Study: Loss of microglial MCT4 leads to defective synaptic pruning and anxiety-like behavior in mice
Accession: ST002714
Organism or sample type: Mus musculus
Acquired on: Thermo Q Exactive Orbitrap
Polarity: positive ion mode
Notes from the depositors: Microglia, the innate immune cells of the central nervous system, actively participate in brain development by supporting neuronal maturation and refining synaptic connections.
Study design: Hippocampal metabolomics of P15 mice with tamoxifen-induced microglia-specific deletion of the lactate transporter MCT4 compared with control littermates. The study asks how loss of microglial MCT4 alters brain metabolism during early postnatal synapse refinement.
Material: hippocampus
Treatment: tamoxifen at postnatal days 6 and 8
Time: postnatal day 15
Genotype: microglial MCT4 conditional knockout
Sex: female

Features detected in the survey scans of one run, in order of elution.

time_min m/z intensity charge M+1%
2.61 242.248 1.1e4 - -
2.61 228.233 8.8e3 - -
2.61 217.105 8.4e3 - -
2.61 83.057 7.8e3 - -
2.61 743.545 4.0e3 1 57
2.61 84.395 3.3e3 - -
2.61 352.321 3.2e3 - -
2.61 115.070 3.1e3 - -
2.61 746.513 2.7e3 - -
2.61 667.607 2.4e3 - -
2.61 702.544 2.3e3 - -
2.61 81.728 2.2e3 - -
2.61 199.015 2.0e3 - -
2.61 148.112 1.9e3 - -
2.63 256.264 1.6e4 - -
2.63 419.250 2.0e3 - -
2.64 144.982 6.7e5 - -
2.64 105.042 1.7e5 - -
2.64 268.264 9.2e4 1 17
2.64 86.096 1.9e4 1 8
2.64 89.507 7.4e3 - -
2.64 111.039 4.9e3 - -
2.64 794.605 4.8e3 - -
2.64 757.558 4.4e3 - -
2.64 78.502 3.6e3 - -
2.64 87.510 3.3e3 - -
2.64 92.732 3.1e3 - -
2.64 84.395 3.0e3 - -
2.64 758.534 1.9e3 - -
2.65 69.045 6.5e4 - -
2.65 73.029 2.0e4 - -
2.65 98.984 8.3e3 - -
2.65 860.617 3.2e3 - -
2.65 429.769 2.0e3 - -
2.66 110.020 9.3e4 - -
2.66 788.047 2.0e3 2 59
2.66 130.050 1.9e3 - -
2.67 326.306 5.6e3 - -
2.67 131.035 2.2e3 - -
2.68 84.619 2.8e4 - -
